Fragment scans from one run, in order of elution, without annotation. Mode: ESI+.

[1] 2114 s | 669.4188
669.4164		100;
667.5508		22;
667.4841		24;
666.4268		17;
665.5366		17;
604.9432		20;
593.9117		17;
577.1343		19;
420.2513		19;
399.2027		19;
343.2504		20;
342.1939		20;
329.0838		19;
308.2924		17;
263.1255		18;
241.2294		20;
211.1553		21;
208.2271		17;
185.0360		19;
151.0768		19;
146.0023		17;
137.1338		19

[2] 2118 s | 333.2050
333.2090		100;
331.2198		56;
330.1922		38;
327.2576		29;
317.2561		21;
315.1940		27;
305.1931		26;
297.2386		21;
295.2639		20;
295.2399		22;
292.7273		30;
261.1457		30;
254.0672		21;
244.1349		29;
240.3038		23;
232.1382		24;
165.0223		21;
161.1398		21;
139.0756		19;
112.0500		22;
107.0471		20;
105.0690		25

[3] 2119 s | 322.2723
320.1811		73;
307.2192		100;
303.1953		67;
283.1886		79;
283.1518		64;
282.1790		62;
281.1678		57;
259.1539		67;
254.1812		83;
254.1305		67;
231.1122		57;
223.0819		57;
204.0930		65;
203.1708		57;
198.1180		60;
182.0753		64;
167.1042		64;
159.1067		56;
125.1348		58;
113.0372		74;
109.0644		66;
105.0608		71

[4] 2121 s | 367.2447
365.2975		79;
365.1535		70;
356.2541		72;
353.2692		72;
349.7574		85;
347.7856		76;
347.2257		72;
324.6835		85;
324.3303		75;
313.1258		100;
278.3011		98;
263.1353		81;
257.1636		76;
249.9542		78;
244.0946		75;
235.1258		70;
211.0918		75;
200.1467		73;
163.0994		75;
144.0985		69;
143.9935		76;
95.0786		84

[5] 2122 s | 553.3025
553.2944		100;
551.3638		45;
551.3232		75;
551.2498		51;
518.3205		34;
495.3306		36;
371.1799		39;
339.1739		32;
321.2036		34;
313.2761		39;
235.0926		42;
192.1411		32;
179.1468		32;
171.0590		36;
163.1555		33;
162.1057		31;
158.0203		38;
157.0993		42;
128.1063		33;
125.0994		31;
123.1168		33;
111.0442		37

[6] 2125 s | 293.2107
291.1922		100;
291.1554		81;
280.0654		61;
277.2507		63;
277.2076		68;
277.1216		76;
275.2069		68;
273.1702		74;
269.2799		65;
245.1178		73;
236.1026		80;
227.1634		63;
196.0775		88;
177.0820		68;
175.1452		65;
171.1083		68;
163.1248		61;
130.0853		65;
129.0283		72;
121.1040		63;
119.0840		92;
107.0863		62

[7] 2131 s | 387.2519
387.2463		100;
385.2711		97;
373.2086		52;
371.2631		48;
370.3255		49;
356.3178		48;
290.2252		62;
273.2161		62;
235.2020		59;
209.1059		48;
205.1084		49;
191.1058		57;
176.0673		48;
165.0900		88;
160.1141		50;
150.1348		55;
148.0783		58;
147.1120		92;
124.1070		51;
113.0964		49;
109.1039		56;
60.0714		57

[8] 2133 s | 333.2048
331.2371		85;
315.1875		65;
312.2959		65;
307.7864		67;
304.1413		100;
289.2437		71;
287.2317		67;
282.1288		88;
281.9318		83;
277.2141		63;
253.1963		65;
251.3140		62;
250.1365		88;
248.1216		63;
235.1318		81;
224.2357		60;
212.1476		81;
195.0957		100;
160.1164		71;
137.9149		67;
117.0681		67;
103.0508		86

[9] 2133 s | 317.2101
317.2081		100;
315.1275		5;
306.6850		6;
299.2508		9;
296.6732		5;
289.7749		5;
274.0482		5;
256.1315		5;
241.1552		7;
194.9846		5;
189.1564		8;
187.1028		5;
147.1217		8;
137.0872		5;
135.1224		5;
133.0980		5;
132.0863		5;
110.1073		5;
108.9897		5;
105.0681		5;
93.0729		5;
88.8779		5

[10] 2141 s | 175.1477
175.1499		100;
173.1197		26;
160.1075		32;
150.9720		25;
148.1076		23;
147.1099		18;
146.0819		44;
145.0945		46;
135.0972		38;
134.0914		34;
119.0972		27;
105.0660		31

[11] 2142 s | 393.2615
393.2608		100;
391.3175		11;
391.2431		19;
373.3130		10;
359.1052		10;
276.2619		10;
246.1652		11;
240.0884		12;
200.0992		10;
193.1650		10;
189.1731		12;
189.0802		9;
185.1337		10;
180.0822		10;
173.1380		9;
163.0768		11;
159.1156		9;
143.0861		10;
137.0487		11;
135.1272		10;
133.1008		12;
106.0887		9

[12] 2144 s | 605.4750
605.4760		100;
603.3875		17;
603.3790		15;
603.3588		13;
602.4968		11;
602.4425		11;
579.8560		10;
573.6624		11;
527.7698		10;
463.3543		11;
422.3780		11;
402.2560		11;
327.0276		11;
308.0901		10;
259.2822		10;
186.8092		10;
184.0771		10;
165.0888		10;
135.1155		13;
125.1304		13;
124.9948		10;
121.1106		10

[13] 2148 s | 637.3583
637.3569		100;
635.4575		10;
635.1992		12;
634.4235		19;
634.3597		10;
605.2220		9;
493.3229		10;
463.5467		11;
461.2036		9;
386.2624		9;
372.2720		9;
347.2073		10;
343.2239		41;
339.1870		13;
337.2009		23;
244.1815		9;
208.0664		10;
207.0037		9;
169.0854		10;
162.0605		10;
141.0949		10;
122.0994		10

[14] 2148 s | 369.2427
369.2393		100;
367.2613		66;
367.2224		43;
354.1792		33;
351.2427		25;
350.2186		39;
349.2073		26;
337.2025		24;
333.2814		32;
322.1553		26;
310.0896		32;
287.2318		28;
282.1523		25;
282.0922		28;
269.2047		25;
245.1208		37;
226.1245		37;
192.1353		27;
147.1434		32;
130.0784		25;
106.0762		29;
98.0446		23

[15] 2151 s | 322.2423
322.2426		100;
320.2198		24;
317.1501		22;
313.1789		24;
306.2642		25;
297.2080		27;
270.1650		21;
262.7679		21;
259.1447		26;
257.1638		31;
257.1415		23;
251.2009		23;
237.1641		22;
234.0388		25;
189.1594		26;
185.0470		21;
177.1298		21;
173.0987		27;
169.0856		24;
147.0471		26;
107.0843		26;
78.8703		32

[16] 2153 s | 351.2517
351.2491		100;
349.2845		14;
349.2289		26;
334.2934		16;
331.2988		12;
326.6898		20;
312.2330		15;
301.2082		13;
300.6873		14;
294.1172		13;
292.1257		12;
282.2361		13;
271.0679		18;
243.1420		16;
178.9897		18;
177.0927		13;
166.9772		12;
161.1273		13;
149.0601		12;
141.9182		17;
135.1110		12;
124.0895		16

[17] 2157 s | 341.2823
339.2461		64;
339.1915		100;
326.3089		40;
323.2743		35;
307.2044		52;
306.2119		44;
297.2937		33;
286.0671		38;
282.1224		37;
280.2253		41;
267.1242		39;
233.1878		40;
219.0820		46;
215.1851		43;
198.1434		35;
169.0597		41;
149.0916		33;
135.1202		34;
123.0792		33;
122.1061		43;
117.0703		34;
109.0999		37

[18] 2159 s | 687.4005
687.3940		100;
685.5570		28;
685.4976		34;
685.4543		25;
670.4038		30;
600.4868		23;
568.4261		23;
547.4651		23;
511.2776		25;
417.3015		24;
391.2064		32;
345.2318		25;
328.1649		25;
317.2072		57;
253.1079		27;
226.1068		43;
175.1189		27;
149.0965		26;
148.1123		27;
141.0808		26;
135.0994		25;
64.9360		24

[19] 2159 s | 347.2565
347.2576		100;
345.2411		24;
345.2087		22;
334.2261		23;
313.1682		20;
299.1101		22;
285.1363		23;
241.1524		22;
240.0574		18;
229.1217		21;
223.0079		18;
217.0676		21;
189.8546		20;
176.9710		18;
167.1024		21;
137.0687		18;
131.0851		19;
123.0836		24;
121.0997		19;
98.9129		25;
96.0818		18;
67.0992		21

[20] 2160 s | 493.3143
493.3178		100;
491.3145		21;
491.2726		17;
490.4724		15;
484.2232		13;
483.8558		15;
479.4439		13;
459.3821		14;
445.4092		28;
425.1285		14;
419.2899		13;
351.2987		15;
317.2632		13;
287.1914		20;
251.1944		12;
244.2189		15;
239.1678		14;
191.0647		12;
189.1209		12;
186.0897		14;
138.0598		15;
137.0581		15

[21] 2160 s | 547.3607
547.3558		98;
545.3464		100;
519.2121		34;
509.1799		45;
499.7565		36;
494.1315		35;
487.4566		50;
479.3046		35;
390.1983		42;
368.1783		41;
297.1632		51;
268.2660		37;
229.1607		35;
202.1151		33;
189.1237		35;
188.0969		40;
176.9947		35;
167.9755		35;
166.0687		46;
158.9914		38;
141.0925		37;
123.1179		40

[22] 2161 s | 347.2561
347.2539		100;
345.2028		20;
334.3239		19;
334.0840		19;
325.1494		15;
306.2290		15;
295.7525		16;
292.0777		18;
285.2300		21;
279.2377		19;
276.0268		15;
273.1109		17;
266.2764		14;
262.2263		20;
249.1782		14;
215.1848		20;
203.0801		18;
136.0578		20;
130.9484		15;
124.1314		23;
119.0644		19;
107.0841		15

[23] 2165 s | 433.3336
431.3903		75;
431.3125		100;
431.1466		57;
430.3657		58;
419.3693		32;
414.3287		69;
413.3036		92;
397.3067		37;
365.2201		31;
355.2660		48;
348.3572		31;
333.2419		30;
324.2362		30;
321.2336		40;
273.2165		32;
229.1910		31;
201.1553		30;
165.0923		93;
164.0864		31;
163.1148		34;
142.0817		33;
98.9861		31

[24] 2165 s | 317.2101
317.2065		100;
315.2467		28;
315.1999		20;
301.2542		34;
297.2144		19;
295.6978		18;
284.1664		18;
261.2130		19;
260.1081		26;
245.2203		15;
236.1727		19;
233.2361		16;
231.0426		15;
215.1936		15;
203.0574		19;
200.0903		15;
198.1459		16;
193.0127		14;
189.1345		19;
165.0707		15;
149.0920		18;
127.1087		21

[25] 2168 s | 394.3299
394.3279		100;
392.8159		20;
392.3747		19;
392.3130		24;
365.7667		19;
355.1400		20;
337.2314		22;
312.2184		22;
271.2507		17;
251.2414		19;
236.1634		23;
219.1331		24;
214.0707		15;
208.1695		15;
191.0974		22;
186.1437		18;
183.1150		18;
179.1757		17;
175.1526		18;
149.0240		17;
141.0546		17;
137.0488		16

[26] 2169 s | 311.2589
311.2559		78;
309.2076		50;
309.1419		49;
294.2351		63;
291.2693		46;
281.1310		54;
279.2275		100;
261.2258		83;
250.1516		52;
249.1530		47;
232.1531		61;
224.2624		55;
195.9102		60;
191.0974		66;
151.1025		49;
134.0980		49;
133.0984		45;
125.0680		47;
121.0973		58;
100.0631		45;
97.9914		52;
63.8954		55

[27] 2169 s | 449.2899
449.2874		100;
447.3208		40;
447.2926		30;
446.7650		17;
446.2716		19;
429.2957		29;
421.5156		17;
356.2388		20;
337.2387		17;
327.2789		17;
268.1876		17;
245.1953		17;
232.1774		17;
231.1846		17;
190.1119		19;
189.1590		19;
184.0742		17;
168.0706		16;
149.0914		17;
137.1314		16;
121.0645		18;
111.0502		17

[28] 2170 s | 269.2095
269.2082		71;
267.2984		18;
267.2280		100;
253.2088		14;
249.8723		18;
249.2221		15;
249.1970		15;
240.1187		18;
235.2141		15;
235.1287		15;
219.1964		16;
210.1625		14;
207.0121		14;
197.0809		14;
178.1365		14;
157.0990		15;
155.1090		18;
142.0719		15;
132.9675		17;
131.0826		19;
112.9378		18;
97.0626		16

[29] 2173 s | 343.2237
343.2215		100;
341.3177		23;
341.2146		25;
337.9849		18;
327.0136		19;
323.1774		16;
307.2361		19;
295.9789		19;
263.2583		17;
262.2505		18;
252.2421		21;
240.2364		20;
239.2050		24;
235.2482		16;
203.1797		16;
199.2030		16;
177.0558		18;
174.1626		21;
151.1186		16;
135.0810		20;
131.0898		16;
107.0864		17

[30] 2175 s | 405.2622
405.2599		100;
390.1883		23;
389.3020		25;
387.2823		25;
386.2782		26;
384.2838		22;
374.2852		26;
371.2447		27;
371.1719		23;
347.1445		24;
309.2448		24;
304.2491		23;
266.3318		23;
221.1164		24;
205.0829		24;
203.0689		24;
175.0741		24;
149.0975		28;
139.9470		26;
136.0592		24;
126.1065		27;
95.0942		29

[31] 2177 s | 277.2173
277.2163		61;
275.1994		43;
259.2116		100;
250.0736		29;
250.0425		25;
249.0182		30;
241.1958		37;
236.0627		41;
221.1527		25;
220.2104		30;
212.0107		44;
179.1146		28;
175.1616		47;
174.0993		27;
169.1216		33;
166.1250		29;
157.1190		33;
150.1349		29;
133.0914		29;
128.1084		42;
123.1188		39;
95.0495		27

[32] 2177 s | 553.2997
553.3004		100;
551.3768		37;
551.3376		37;
551.2819		22;
551.2535		21;
550.3785		18;
514.3166		18;
474.3762		18;
315.2652		18;
313.1655		20;
274.1668		19;
251.1074		19;
245.1208		17;
207.1410		18;
203.1793		18;
199.0876		20;
177.7865		25;
160.1317		18;
137.1361		20;
135.1201		21;
123.1171		19;
107.0903		18

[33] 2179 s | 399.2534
399.2505		88;
397.3297		100;
397.2728		36;
396.7628		46;
391.2372		40;
383.7378		37;
382.2955		39;
380.2672		34;
342.1053		37;
300.1673		41;
299.1664		39;
264.2649		55;
252.3141		34;
219.2170		33;
216.1367		41;
199.1090		34;
199.0768		34;
164.0504		37;
159.1220		38;
147.1192		36;
143.0144		34;
103.1335		33

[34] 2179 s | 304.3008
304.2990		100;
287.1304		40;
280.1549		37;
276.1291		39;
267.1433		63;
260.2368		45;
258.1208		42;
247.1670		36;
242.1596		40;
223.1501		40;
217.0995		44;
212.2430		51;
207.1380		40;
189.1235		41;
180.1165		39;
165.0809		49;
163.1602		42;
146.0623		43;
145.0954		50;
135.1130		40;
121.0229		42;
109.0706		52

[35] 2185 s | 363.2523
363.2499		100;
361.2374		40;
360.7188		16;
345.1573		17;
343.2354		19;
329.2892		18;
321.1023		16;
308.1581		18;
307.1484		27;
297.2863		17;
278.0753		16;
250.1017		17;
247.1434		19;
217.0966		17;
209.0771		16;
195.0067		17;
186.0813		17;
163.0840		16;
149.1351		16;
129.0891		18;
123.0493		16;
105.0322		18

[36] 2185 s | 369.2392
369.2426		100;
367.2666		38;
367.2300		34;
367.1904		26;
367.1332		28;
362.6891		27;
352.2717		27;
350.2109		29;
331.2586		26;
325.1599		29;
254.0670		40;
243.2128		26;
221.1171		34;
210.1393		26;
184.0822		30;
143.1119		27;
137.1290		34;
129.0720		31;
125.0991		30;
121.1060		28;
115.0501		28;
95.0902		31

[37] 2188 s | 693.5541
693.5607		39;
691.6361		27;
691.4701		68;
691.4084		49;
691.3741		49;
691.3275		29;
553.5442		31;
552.5355		100;
542.1133		33;
427.1847		28;
366.1394		56;
365.1368		66;
355.2563		37;
352.2657		34;
351.2464		45;
349.2390		29;
313.1081		32;
284.2939		36;
243.1447		35;
201.0647		30;
184.0738		40;
161.0968		31

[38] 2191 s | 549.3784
549.3794		100;
547.8437		11;
547.3532		16;
547.3082		11;
545.8975		13;
504.3289		12;
504.2989		18;
503.3784		15;
503.3158		27;
409.2487		13;
309.3370		12;
281.2910		12;
264.2070		13;
203.1764		11;
192.0414		11;
180.1111		11;
180.0791		11;
166.0480		18;
142.0435		12;
131.0894		12;
128.0655		12;
97.0782		11

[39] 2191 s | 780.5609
721.4764		21;
553.2953		20;
545.8928		18;
500.2629		20;
448.1320		18;
427.2873		18;
399.2183		24;
397.1154		20;
393.3482		20;
352.2435		31;
352.2187		19;
349.2367		20;
321.2342		19;
317.2027		21;
270.8939		19;
241.1211		20;
223.0670		26;
184.0733		100;
165.0962		19;
147.0083		20;
135.0044		22;
124.9968		33

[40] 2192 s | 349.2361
349.2325		100;
347.3223		11;
347.2191		12;
332.8134		9;
332.1898		11;
331.9289		10;
306.2013		9;
261.8370		10;
261.1843		8;
252.1881		8;
219.0466		9;
214.1246		10;
202.1264		10;
195.1791		10;
193.0377		10;
179.8739		9;
163.1502		10;
157.0942		8;
135.1178		9;
113.9715		9;
109.1019		10;
105.0681		9

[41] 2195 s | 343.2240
343.2201		100;
341.3152		44;
341.2586		44;
341.1951		45;
341.1628		29;
327.2394		38;
324.2920		28;
315.2792		32;
315.1944		29;
311.2600		30;
261.2162		32;
243.2191		28;
231.0910		26;
205.1681		34;
202.8846		27;
190.1284		27;
180.0765		38;
163.1171		29;
147.1168		27;
135.1283		29;
131.0895		27;
109.0976		29

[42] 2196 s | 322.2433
322.2402		100;
320.2245		18;
310.7375		14;
298.1430		22;
289.2132		22;
283.1383		18;
281.2410		19;
281.1710		19;
262.2231		18;
243.1168		24;
236.2368		26;
209.1145		14;
203.1764		24;
187.1516		16;
177.1268		19;
167.1774		14;
151.8059		16;
147.0758		16;
133.1694		14;
130.9643		17;
105.0649		18;
101.0921		16

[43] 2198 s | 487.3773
487.3732		100;
485.7942		20;
485.4907		13;
485.3749		21;
485.3270		43;
485.3153		15;
484.4973		13;
453.2867		13;
449.3098		13;
425.3334		13;
351.3091		15;
302.3582		13;
249.1375		13;
248.0716		13;
216.1807		15;
214.1158		13;
207.0924		21;
189.1756		14;
189.1018		13;
189.0635		15;
131.0873		24;
119.0883		14

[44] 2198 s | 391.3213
389.2760		70;
381.7658		63;
374.3101		56;
373.2742		100;
357.2832		55;
355.2769		65;
333.2441		83;
322.2482		59;
315.1417		59;
219.1819		59;
205.1882		65;
190.1642		65;
172.1215		52;
159.0842		59;
153.0408		53;
150.0253		52;
149.0232		52;
143.0549		68;
139.1179		53;
137.0547		67;
135.0808		56;
123.0452		60

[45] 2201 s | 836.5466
836.5450		49;
798.6367		26;
709.2653		26;
653.5336		35;
651.5266		100;
612.3749		28;
564.1479		27;
491.3195		29;
431.3184		52;
425.1814		34;
369.2968		26;
317.2559		26;
277.8401		33;
267.2604		27;
265.2488		32;
263.0351		27;
207.9860		26;
192.1793		25;
184.0686		34;
167.1465		28;
165.1116		26;
149.1351		29

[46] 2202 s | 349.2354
349.2319		100;
347.3049		5;
347.2552		19;
347.2136		9;
347.1692		9;
333.2742		6;
332.2550		5;
331.2228		6;
330.0513		4;
329.2462		5;
320.3235		5;
299.1099		5;
293.1425		4;
282.7171		5;
275.1753		5;
209.0687		4;
208.0722		5;
202.1179		6;
173.0930		6;
150.0838		5;
123.0439		4;
95.1000		4

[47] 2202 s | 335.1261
335.1259		100;
333.2960		26;
333.2108		79;
333.1653		24;
332.3304		26;
319.2355		24;
316.3006		34;
279.2374		37;
275.0928		54;
268.0902		29;
265.1033		26;
241.2819		41;
204.1527		25;
187.0403		31;
174.1387		27;
168.0837		34;
163.0664		24;
149.0964		26;
147.0759		23;
135.1224		24;
133.1007		24;
98.9821		39

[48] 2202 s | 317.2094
317.2071		100;
315.2476		14;
315.1876		13;
302.1681		14;
301.2252		16;
297.1907		15;
294.1613		13;
287.1779		15;
283.1954		10;
279.2307		17;
279.0846		14;
273.2622		11;
263.2579		11;
251.0904		16;
247.1173		12;
245.2205		13;
226.1216		12;
207.9489		16;
203.1086		11;
173.1326		19;
170.0953		14;
119.0916		22

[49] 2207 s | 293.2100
293.2066		100;
291.2543		19;
291.2297		16;
291.1996		19;
291.1302		17;
277.2195		16;
263.1286		18;
252.2794		15;
249.2503		17;
242.1257		26;
224.1701		16;
221.1112		16;
189.2165		15;
178.1312		23;
167.1054		19;
163.1120		17;
158.9712		15;
127.0370		21;
108.0616		22;
106.8990		21;
95.0824		32;
56.9476		18

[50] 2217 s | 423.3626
423.3649		78;
421.2986		89;
421.2875		45;
421.2256		100;
406.3022		45;
405.3394		49;
404.3446		43;
404.2806		40;
371.2678		48;
361.2618		37;
317.2315		43;
228.1986		38;
207.1754		49;
191.1868		40;
189.1621		63;
186.1386		40;
174.1729		40;
163.1554		40;
145.0970		39;
123.1157		54;
121.1052		43;
120.0887		40

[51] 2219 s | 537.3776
537.3707		100;
535.5270		16;
535.3713		22;
535.3185		22;
525.4105		19;
493.3334		16;
470.0855		16;
422.3573		17;
398.2578		16;
397.3824		34;
328.2223		15;
319.9286		15;
310.3173		16;
280.0720		15;
264.2880		19;
194.9986		17;
162.1333		16;
147.1230		18;
142.0269		63;
125.1037		19;
119.0818		17;
94.0673		16

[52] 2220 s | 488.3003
488.2953		100;
486.3627		33;
485.3889		42;
485.3015		47;
471.3279		61;
471.2833		29;
469.3340		48;
469.2753		28;
441.3489		29;
402.2598		32;
389.2392		40;
388.2463		30;
222.0941		29;
210.2116		30;
207.0924		28;
188.0723		32;
183.0775		30;
179.1572		31;
155.1512		29;
147.1121		35;
133.0846		33;
95.0883		34

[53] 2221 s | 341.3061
339.2628		92;
324.2757		88;
323.2344		75;
321.2731		77;
321.2516		70;
309.1907		61;
307.1975		62;
280.2387		61;
279.2243		64;
275.1920		66;
256.0999		75;
255.0573		74;
253.1238		100;
247.2394		72;
226.1517		82;
215.7835		72;
203.1427		74;
193.9506		72;
179.0616		66;
151.0550		70;
127.0126		70;
115.0503		62

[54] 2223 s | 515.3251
515.3228		100;
513.5328		22;
513.5048		23;
513.3633		44;
513.3033		41;
513.2352		20;
512.5031		61;
501.5140		23;
496.3618		23;
483.3442		27;
480.3820		27;
446.2924		24;
387.3178		64;
377.2261		21;
284.2907		20;
199.1308		24;
188.1024		22;
163.0749		21;
137.0599		58;
122.1215		20;
121.0996		21;
91.0544		24

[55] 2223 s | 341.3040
339.2411		72;
328.2116		67;
325.2313		74;
324.3004		59;
323.2500		100;
294.0659		87;
265.1422		59;
260.9369		95;
247.2352		84;
233.0632		61;
227.1064		61;
213.1539		59;
211.1121		59;
196.1304		72;
193.1234		67;
181.1215		80;
179.1014		67;
174.1269		87;
170.8794		59;
164.0990		61;
158.0527		90;
149.9620		72

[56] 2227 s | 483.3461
483.3455		100;
481.3483		45;
481.3176		28;
481.2844		40;
480.3451		15;
464.3744		18;
464.3405		16;
458.3254		19;
413.1842		15;
386.1058		22;
344.3157		15;
341.3048		30;
281.2777		15;
203.1764		27;
177.1586		14;
177.0607		15;
175.1765		18;
158.1100		15;
155.0768		15;
137.0662		15;
105.0689		16;
93.0737		14

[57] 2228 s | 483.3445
483.3398		100;
481.8024		16;
481.3119		36;
481.2692		27;
468.3212		21;
464.2745		24;
445.3630		21;
444.2977		17;
402.3278		16;
390.3140		16;
386.3604		19;
343.3132		16;
342.3169		20;
341.3064		22;
272.0967		16;
232.1050		28;
208.0637		18;
190.1451		18;
183.0561		16;
162.0499		16;
159.1119		17;
139.0780		19

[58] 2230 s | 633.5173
633.5131		100;
631.6072		28;
631.4501		26;
631.3500		30;
631.2856		24;
630.4731		45;
628.6174		22;
615.4240		24;
535.3302		22;
520.2466		24;
384.2571		20;
374.2738		20;
319.2247		50;
306.1740		20;
305.1867		20;
266.1894		23;
234.1333		21;
199.1469		25;
186.1307		29;
165.0916		22;
137.0713		32;
93.0750		23

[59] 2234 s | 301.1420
301.1412		100;
299.1885		8;
283.2622		10;
282.2524		10;
281.2499		10;
281.1544		10;
266.1304		13;
245.1057		9;
245.0825		12;
237.1393		9;
219.1789		10;
214.2612		9;
212.2360		9;
209.1836		11;
201.1832		13;
188.9131		11;
167.1440		9;
161.1296		9;
149.1303		9;
147.1217		11;
137.0592		13;
121.0930		11

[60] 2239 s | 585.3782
585.3813		100;
583.5562		28;
583.5005		34;
583.4143		27;
583.3548		34;
583.3005		35;
582.5975		27;
554.1986		25;
541.5162		24;
516.3273		57;
515.3762		24;
515.3375		24;
515.3069		35;
391.3072		24;
372.3639		25;
306.2533		28;
303.2334		24;
285.0722		28;
283.2789		26;
274.1568		25;
265.0999		23;
137.1291		25

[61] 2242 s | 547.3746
547.3792		100;
545.3472		45;
532.3752		14;
530.3469		21;
529.5452		17;
504.2954		16;
503.3073		43;
487.3130		14;
459.3353		14;
364.8892		15;
363.2995		14;
356.7235		13;
333.3178		23;
320.3271		25;
310.2648		15;
286.1377		13;
277.1745		16;
269.0157		16;
267.1321		14;
229.0945		13;
159.0341		13;
135.1155		14

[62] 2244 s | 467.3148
467.3136		100;
465.3718		10;
465.3084		8;
465.2779		9;
465.2425		9;
452.2531		9;
449.2836		7;
427.8800		7;
423.3266		9;
423.2720		9;
422.2638		19;
421.2661		24;
411.3518		9;
374.2276		7;
327.1894		7;
268.1815		9;
207.1639		7;
175.1426		8;
173.1353		8;
151.0720		17;
139.0499		7;
121.0997		7

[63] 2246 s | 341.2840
339.2743		29;
339.1003		29;
333.2634		39;
326.2980		32;
323.2694		100;
301.1355		31;
295.2214		30;
285.9426		31;
285.2101		30;
222.1535		32;
208.0407		30;
187.1436		29;
185.1384		30;
185.0820		30;
161.1344		31;
150.0533		56;
149.1341		50;
145.0955		28;
137.1292		35;
137.0035		29;
135.1178		61;
104.0585		29

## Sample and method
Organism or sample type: Mus musculus
MS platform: maXis
Material: feces
Title: Autism MIA mouse model 20140808
Tags: proteomics
MassIVE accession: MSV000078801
